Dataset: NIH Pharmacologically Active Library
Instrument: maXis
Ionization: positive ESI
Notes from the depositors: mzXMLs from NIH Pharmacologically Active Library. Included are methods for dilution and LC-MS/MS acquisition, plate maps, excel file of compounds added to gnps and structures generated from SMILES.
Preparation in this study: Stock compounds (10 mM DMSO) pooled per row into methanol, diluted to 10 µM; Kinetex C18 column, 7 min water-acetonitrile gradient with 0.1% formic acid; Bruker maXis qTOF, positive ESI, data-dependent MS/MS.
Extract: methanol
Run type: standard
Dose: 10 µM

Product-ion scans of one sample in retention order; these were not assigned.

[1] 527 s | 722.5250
+ [≤ 10 %]: 231.160,327.074,339.235,383.133,384.155,490.981,495.265,496.271,497.261,551.318,552.327,603.076,607.388,608.384,663.419,663.461,664.449,683.427,719.446. ++ [10–30 %]: 439.198,686.435. ++++ [> 70 %]: 685.432.

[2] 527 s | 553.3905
++ [10–30 %]: 128.065,132.069,143.082,168.945,203.180,217.129,218.186,241.162,300.053,385.258,442.219,465.257,499.232,506.780,512.397,551.430. +++ [30–70 %]: 313.175,498.283,550.633,551.360,551.645. ++++ [> 70 %]: 497.278.

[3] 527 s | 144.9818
++ [10–30 %]: 74.887,104.045,133.966. +++ [30–70 %]: 103.954,123.961,131.060. ++++ [> 70 %]: 105.954,121.965,131.961.

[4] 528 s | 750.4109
+ [≤ 10 %]: 251.086,333.068,387.210,441.301,447.184,571.239,627.419,637.284,653.312,654.323,655.315,694.413,696.343,708.788,713.379. ++ [10–30 %]: 693.339,694.352,695.349,712.383. +++ [30–70 %]: 710.384,711.378. ++++ [> 70 %]: 709.381.

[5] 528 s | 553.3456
+ [≤ 10 %]: 117.091,123.116,186.191,187.148,223.067,265.835,321.242,407.270,424.028,511.365,537.550,551.613. ++ [10–30 %]: 299.349,313.178,385.145,442.214,550.633,551.352,551.649. +++ [30–70 %]: 441.207,498.279. ++++ [> 70 %]: 497.278.

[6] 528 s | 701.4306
++ [10–30 %]: 158.972,170.114,186.104,197.979,213.031,257.078,265.958,323.118,446.290,497.290,551.371,618.908,646.366,650.867,657.399,698.443,698.502,698.738,698.891,699.466. +++ [30–70 %]: 645.370. ++++ [> 70 %]: 701.432.

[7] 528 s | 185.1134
++ [10–30 %]: 92.929,144.911. +++ [30–70 %]: 58.082,68.045,96.896,98.947,102.908,115.056,129.065,140.046,142.062,143.065,143.082,153.964,156.061,167.072,169.071,170.083,171.089,172.090,180.066. ++++ [> 70 %]: 155.056.

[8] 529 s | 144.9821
++ [10–30 %]: 87.876,118.964,131.060. +++ [30–70 %]: 81.103,103.956,123.961,131.956,132.953,133.954. ++++ [> 70 %]: 105.949,121.964.

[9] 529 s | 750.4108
+ [≤ 10 %]: 149.072,269.103,331.141,387.214,449.142,487.173,489.191,617.779,631.421,653.311,655.307,696.337,698.224,713.378,713.423. ++ [10–30 %]: 693.347,694.346,695.347,712.380. +++ [30–70 %]: 710.379,711.379. ++++ [> 70 %]: 709.380.

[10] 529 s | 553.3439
+ [≤ 10 %]: 94.066,163.144,183.094,215.139,217.129,229.080,244.919,258.135,291.128,304.301,369.210. ++ [10–30 %]: 158.963,202.251,298.345,313.178,442.217,550.622,551.351,551.614. +++ [30–70 %]: 441.216,498.280. ++++ [> 70 %]: 497.275.

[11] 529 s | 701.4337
++ [10–30 %]: 68.915,122.095,134.062,158.962,159.104,190.018,210.035,266.991,285.017,365.047,439.203,468.306,565.458,589.310,646.368,647.561,672.932,698.483,698.973. +++ [30–70 %]: 226.950,645.366. ++++ [> 70 %]: 701.427.

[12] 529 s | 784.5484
+ [≤ 10 %]: 108.869,184.162,226.955,243.970,279.084,439.204,496.279,547.154,607.400,646.386,669.930,693.219. ++ [10–30 %]: 107.070,108.077,123.093,551.328,781.177,781.190,782.530. +++ [30–70 %]: 124.085,782.193. ++++ [> 70 %]: 122.095.

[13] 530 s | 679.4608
++ [10–30 %]: 129.985,200.116,226.958,269.021,344.073,399.141,402.168,455.205,496.264,511.252,552.332,607.385,623.383,664.583,676.419,677.784. +++ [30–70 %]: 343.079,439.196,440.218,551.324,677.431. ++++ [> 70 %]: 679.458.

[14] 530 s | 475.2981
+++ [30–70 %]: 133.101,145.110,147.119,150.138,152.056,155.147,177.087,247.208,249.064,253.053,298.170,307.113,330.266,359.320,364.166,390.165,455.388,458.396,472.541,473.303,473.340. ++++ [> 70 %]: 251.043.

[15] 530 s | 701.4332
+ [≤ 10 %]: 60.080,122.096,158.963,176.082,177.100,177.129,187.064,206.943,213.130,257.950,285.004,289.125,447.877,452.781,467.316,469.393,469.488,566.046,698.465. ++ [10–30 %]: 645.365,646.361. ++++ [> 70 %]: 701.428.

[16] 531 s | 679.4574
++ [10–30 %]: 108.075,123.941,132.138,195.111,356.959,383.140,455.199,481.130,511.259,512.282,551.327,552.326,619.800,676.391,677.428,677.463,677.483. +++ [30–70 %]: 495.266,567.317,607.394,623.400. ++++ [> 70 %]: 679.456.

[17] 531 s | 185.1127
++ [10–30 %]: 116.970,117.150,119.934,131.044,153.042. +++ [30–70 %]: 67.016,98.962,101.108,118.067,126.973,128.053,142.062,156.058,156.078,157.072,158.096,168.072,172.074,181.050. ++++ [> 70 %]: 155.061,169.075,170.086.

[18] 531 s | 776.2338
++ [10–30 %]: 147.064,169.199,207.036,226.042,281.052,282.047,287.011,301.058,324.988,360.027,371.113,430.089,432.096. +++ [30–70 %]: 149.045,223.063,225.040,267.002,285.009,341.014,356.069,357.070. ++++ [> 70 %]: 355.068.

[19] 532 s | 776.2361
++ [10–30 %]: 147.063,149.044,207.029,209.006,223.059,225.044,283.015,283.044,297.081,299.062,302.062,357.071,371.103,372.096,415.018,431.087. +++ [30–70 %]: 266.999,281.046,285.007,356.072,359.020. ++++ [> 70 %]: 355.070.

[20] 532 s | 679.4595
++ [10–30 %]: 133.973,273.104,325.089,365.238,399.134,511.294. +++ [30–70 %]: 327.080,381.136,440.232,456.213,496.270,511.253,551.328,567.314,623.394,659.079,676.086,677.464. ++++ [> 70 %]: 439.190,455.195,495.253,679.457.

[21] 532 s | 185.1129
+++ [30–70 %]: 114.954,116.973,117.983,126.970,128.052,129.065,142.069,144.091,145.139,153.054,155.060,155.069,155.076,156.063,158.089,168.847,169.073,170.079,170.085,182.142. ++++ [> 70 %]: 156.081,171.103.

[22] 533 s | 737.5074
+++ [30–70 %]: 107.966,110.102,111.113,221.086,223.160,226.947,254.919,273.118,306.176,311.707,399.049,405.320,423.221,488.338,557.356,595.388,731.524,735.148,735.260,735.491. ++++ [> 70 %]: 701.421,737.499.

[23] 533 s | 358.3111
+ [≤ 10 %]: 79.914,128.961,176.915,188.110,189.119,192.084,196.121,200.133,202.114,212.140,218.148,235.016,261.060,300.322,327.256,328.060,328.263,344.290. ++ [10–30 %]: 230.158,343.276. +++ [30–70 %]: 342.277. ++++ [> 70 %]: 358.309.

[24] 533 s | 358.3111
+ [≤ 10 %]: 112.051,158.061,167.811,188.102,203.119,209.101,219.776,235.177,244.173,271.842,299.790,300.235,314.252,326.234,329.276,329.846,344.291,349.800. ++ [10–30 %]: 231.160,343.281. +++ [30–70 %]: 342.275. ++++ [> 70 %]: 358.309.

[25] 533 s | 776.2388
++ [10–30 %]: 133.103,209.028,224.060,226.054,282.054,285.008,300.061,343.029,357.065,359.030,371.101,415.039,429.082,473.086. +++ [30–70 %]: 207.032,223.063,266.992,281.047,299.060,341.014,356.066. ++++ [> 70 %]: 355.065.

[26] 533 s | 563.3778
++ [10–30 %]: 108.096,120.991,121.099,143.089,158.961,184.881,192.859,224.118,226.961,236.076,262.889,313.105,400.226,423.749,519.362,523.377,525.422,560.390,560.841. +++ [30–70 %]: 521.374,561.386. ++++ [> 70 %]: 563.376.

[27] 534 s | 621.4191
++ [10–30 %]: 111.115,147.078,162.050,184.883,226.954,231.038,240.954,265.970,269.027,310.828,369.196,418.276,494.488,503.598,551.328,564.359,600.731,616.725,618.907,619.348,619.397. ++++ [> 70 %]: 621.418.

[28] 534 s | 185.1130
++ [10–30 %]: 155.837,157.024. +++ [30–70 %]: 115.052,126.968,129.004,142.055,144.079,144.849,153.059,155.057,156.066,156.082,157.089,167.072,169.071,169.914,171.098,183.093. ++++ [> 70 %]: 158.096,170.081.

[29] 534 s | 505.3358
++ [10–30 %]: 86.898,121.083,197.106,205.193,211.103,254.861,263.044,403.850,405.484,439.215,440.442,458.293,465.306,497.245,502.369,502.402,502.438,502.491,503.326,503.364,503.441. ++++ [> 70 %]: 505.333.

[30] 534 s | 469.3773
+++ [30–70 %]: 96.102,105.069,121.075,123.111,129.984,132.083,144.083,198.094,216.106,226.954,231.208,247.167,259.108,287.178,288.170,395.803,410.219,450.389. ++++ [> 70 %]: 107.086,366.318,467.326,467.378.

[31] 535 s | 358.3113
++ [10–30 %]: 140.968,148.113,149.093,174.127,202.120,212.116,222.790,227.134,242.145,258.189,260.134,281.225,289.168,303.249,306.046,311.239,316.188,328.257,339.340. +++ [30–70 %]: 342.276,343.274. ++++ [> 70 %]: 358.308.

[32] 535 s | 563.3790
++ [10–30 %]: 184.887,216.921,259.168,272.009,295.118,313.282,314.668,392.215,414.932,475.383,492.445,521.370,522.394,559.137,561.544. +++ [30–70 %]: 94.074,129.989,158.959,226.948,512.274,560.505. ++++ [> 70 %]: 561.395.

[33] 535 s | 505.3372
+ [≤ 10 %]: 175.137,185.170,187.147,252.879,262.254,437.240,503.359. ++ [10–30 %]: 111.102,119.051,172.079,202.168,250.227,304.985,326.197,331.351,355.999,390.184,455.464,465.330,466.317,503.312. ++++ [> 70 %]: 505.335.

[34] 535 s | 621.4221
+++ [30–70 %]: 129.982,136.109,136.126,158.962,214.964,216.914,309.111,365.191,495.595,545.381,554.464,560.493,582.384,595.775,600.014,613.407,618.401,618.409,619.423,619.462,619.679. ++++ [> 70 %]: 619.389.

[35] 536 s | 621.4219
+ [≤ 10 %]: 122.102,188.774,197.968,226.948,268.055,315.181,316.748,317.053,341.008,419.242,516.305,518.197,523.239,527.422,532.394,599.478,603.403,618.402,619.893. ++ [10–30 %]: 311.301,619.414. ++++ [> 70 %]: 621.414.

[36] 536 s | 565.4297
++ [10–30 %]: 104.971,122.089,123.109,159.946,173.120,174.127,198.206,208.937,229.010,235.129,285.064,289.212,345.129,355.328,457.463,523.371,562.403,562.412,562.668,563.230. +++ [30–70 %]: 565.423. ++++ [> 70 %]: 563.373.

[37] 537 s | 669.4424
++ [10–30 %]: 117.085,158.969,159.104,180.140,198.975,205.111,221.942,244.184,268.209,309.272,421.826,446.258,498.298,517.722,529.307,558.363,571.494,600.375,624.386,667.253,667.493. ++++ [> 70 %]: 669.436.

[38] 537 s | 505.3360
++ [10–30 %]: 121.099,123.116,126.059,129.985,135.114,171.068,197.168,215.119,252.892,285.252,299.273,369.292,393.210,419.287,457.340,466.314,469.340,503.254,503.416,503.501. +++ [30–70 %]: 503.315. ++++ [> 70 %]: 505.334.

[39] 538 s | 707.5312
+ [≤ 10 %]: 122.012,226.095,242.102,287.171,306.120,362.186,419.249,531.388,552.386,563.360,587.443,670.452,705.434,705.516. ++ [10–30 %]: 106.067,418.248,475.304,530.381,586.443,669.433. +++ [30–70 %]: 474.313. ++++ [> 70 %]: 122.095.

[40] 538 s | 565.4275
++ [10–30 %]: 106.077,158.959,199.146,215.098,294.175,297.232,312.329,333.231,432.397,440.171,456.821,465.918,469.358,473.368,504.354,527.445,533.338,563.302,563.552. +++ [30–70 %]: 226.949,565.421. ++++ [> 70 %]: 563.374.

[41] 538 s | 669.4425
+ [≤ 10 %]: 136.110,149.132,270.181,311.293,328.921,340.659,350.191,397.293,398.866,531.430,549.298,558.371,595.557,657.914,667.105,667.747,667.927. ++ [10–30 %]: 226.944,265.971,622.433,667.418. ++++ [> 70 %]: 669.438.

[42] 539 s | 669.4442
+ [≤ 10 %]: 169.144,201.069,211.121,226.949,252.920,265.955,311.289,316.101,322.199,327.076,330.237,416.841,426.310,446.227,531.380,587.459,608.402,632.750,634.424,637.873,667.425. ++++ [> 70 %]: 669.438.

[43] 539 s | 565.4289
+ [≤ 10 %]: 94.034,152.095,159.089,160.960,257.244,301.793,382.256,430.075,477.252,529.308,531.426,549.448,562.391,562.490,563.288. ++ [10–30 %]: 85.093,123.085,158.965,249.897,517.301. +++ [30–70 %]: 226.951. ++++ [> 70 %]: 563.374.

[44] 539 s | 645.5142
+ [≤ 10 %]: 147.120,172.116,227.090,242.956,255.151,308.056,402.975,418.251,419.252,438.168,482.703,530.382,535.337,536.334,591.392,592.397,605.364,642.445,643.440. ++ [10–30 %]: 609.416,609.424. ++++ [> 70 %]: 608.419.

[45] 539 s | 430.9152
++ [10–30 %]: 198.128,226.955,233.225,237.132,363.251,397.326,428.332,428.387,429.258. +++ [30–70 %]: 141.053,161.111,163.146,184.888,235.107,237.240,242.204,245.112,307.148,315.201,368.948,429.314. ++++ [> 70 %]: 158.962.

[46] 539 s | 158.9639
+ [≤ 10 %]: 145.125. ++ [10–30 %]: 157.081. +++ [30–70 %]: 117.057,131.054,134.069,142.060,144.076,146.084. ++++ [> 70 %]: 143.075,145.079.

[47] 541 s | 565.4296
++ [10–30 %]: 118.063,154.162,157.104,158.964,175.939,184.184,210.168,215.134,225.156,226.944,285.088,294.938,339.268,352.120,414.897,427.091,501.404,523.426,529.354,555.614. ++++ [> 70 %]: 563.376,565.424.

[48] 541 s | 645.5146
+ [≤ 10 %]: 73.891,147.112,170.010,192.214,226.949,259.160,362.186,471.849,479.266,480.265,601.669,605.365,607.369,607.665,608.077,642.597,643.421,643.899. ++ [10–30 %]: 535.333,536.338,609.423. ++++ [> 70 %]: 608.420.

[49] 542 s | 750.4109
+ [≤ 10 %]: 147.114,251.082,315.052,331.141,387.208,487.180,489.184,632.423,637.299,639.299,653.314,654.314,655.316,696.351,713.384. ++ [10–30 %]: 693.349,694.351,695.344,712.382. +++ [30–70 %]: 710.383,711.379. ++++ [> 70 %]: 709.380.

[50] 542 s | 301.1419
++ [10–30 %]: 210.092,286.137,286.706. +++ [30–70 %]: 91.059,149.098,171.108,181.031,184.110,185.892,198.129,199.138,202.154,212.235,214.093,226.152,242.186,243.200,254.181,285.128. ++++ [> 70 %]: 185.119,212.140,299.210.

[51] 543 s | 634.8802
++ [10–30 %]: 90.973,122.092,133.101,157.009,159.961,184.884,226.077,227.972,269.246,329.174,418.250,475.313,497.259,510.488,514.819,528.479,563.358,564.455,570.334,610.472. +++ [30–70 %]: 158.961. ++++ [> 70 %]: 226.951.

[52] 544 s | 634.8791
++ [10–30 %]: 136.114,137.124,148.006,179.004,184.888,277.115,350.214,415.411,418.240,418.285,474.297,512.315,525.454,562.876,581.400,593.479,597.526,631.431,631.758,632.400. ++++ [> 70 %]: 158.962,226.949.

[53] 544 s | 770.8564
++ [10–30 %]: 108.081,115.075,123.094,198.958,265.965,270.224,333.943,400.426,416.995,431.334,598.338,769.159. +++ [30–70 %]: 106.063,158.964,189.143,227.122,418.337,444.038,592.389,668.112. ++++ [> 70 %]: 122.095,226.947.

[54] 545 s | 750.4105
+ [≤ 10 %]: 269.093,315.061,317.059,387.212,487.177,490.188,523.219,631.420,632.436,653.318,654.322,655.313,696.351,709.303,713.380. ++ [10–30 %]: 693.348,694.353,695.347,712.380. +++ [30–70 %]: 710.382,711.379. ++++ [> 70 %]: 709.378.

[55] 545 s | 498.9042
+++ [30–70 %]: 90.976,121.099,140.032,158.962,184.100,187.118,206.087,226.952,239.158,301.208,302.855,335.309,336.272,339.147,385.199,428.276,443.359,458.311,475.961,496.357,497.395. ++++ [> 70 %]: 497.365.

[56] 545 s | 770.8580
++ [10–30 %]: 97.067,147.112,172.105,228.968,279.103,300.145,340.997,362.922,382.968,502.099,509.256,510.154,567.315,621.445,727.459,751.501,767.430,768.803. +++ [30–70 %]: 122.092,158.966,767.482. ++++ [> 70 %]: 226.951.

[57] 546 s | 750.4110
+ [≤ 10 %]: 226.947,251.082,331.135,335.059,487.171,489.185,521.222,573.232,632.432,653.308,654.315,655.322,696.347,709.199,713.381. ++ [10–30 %]: 693.345,694.348,695.342,712.380. +++ [30–70 %]: 710.382,711.379. ++++ [> 70 %]: 709.380.

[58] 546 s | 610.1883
++ [10–30 %]: 239.088,268.980,344.982,569.474. +++ [30–70 %]: 147.058,149.045,150.039,207.032,221.077,226.952,267.000,281.049,285.014,300.064,356.065,357.061,400.988,418.992,607.482. ++++ [> 70 %]: 299.060,355.067,608.414.

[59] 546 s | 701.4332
++ [10–30 %]: 83.023,184.889,207.034,217.191,281.059,294.931,315.252,345.906,430.910,540.359,588.921. +++ [30–70 %]: 158.963,229.122,244.143,318.160,418.256,439.188,589.304,671.657,699.459. ++++ [> 70 %]: 226.949,701.431.

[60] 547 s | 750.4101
+ [≤ 10 %]: 226.947,265.961,331.143,333.063,351.086,387.195,441.286,487.170,631.437,653.320,685.441,686.436,695.343,696.354,709.290,713.378. ++ [10–30 %]: 693.352,694.357,712.380. +++ [30–70 %]: 710.378,711.377. ++++ [> 70 %]: 709.378.
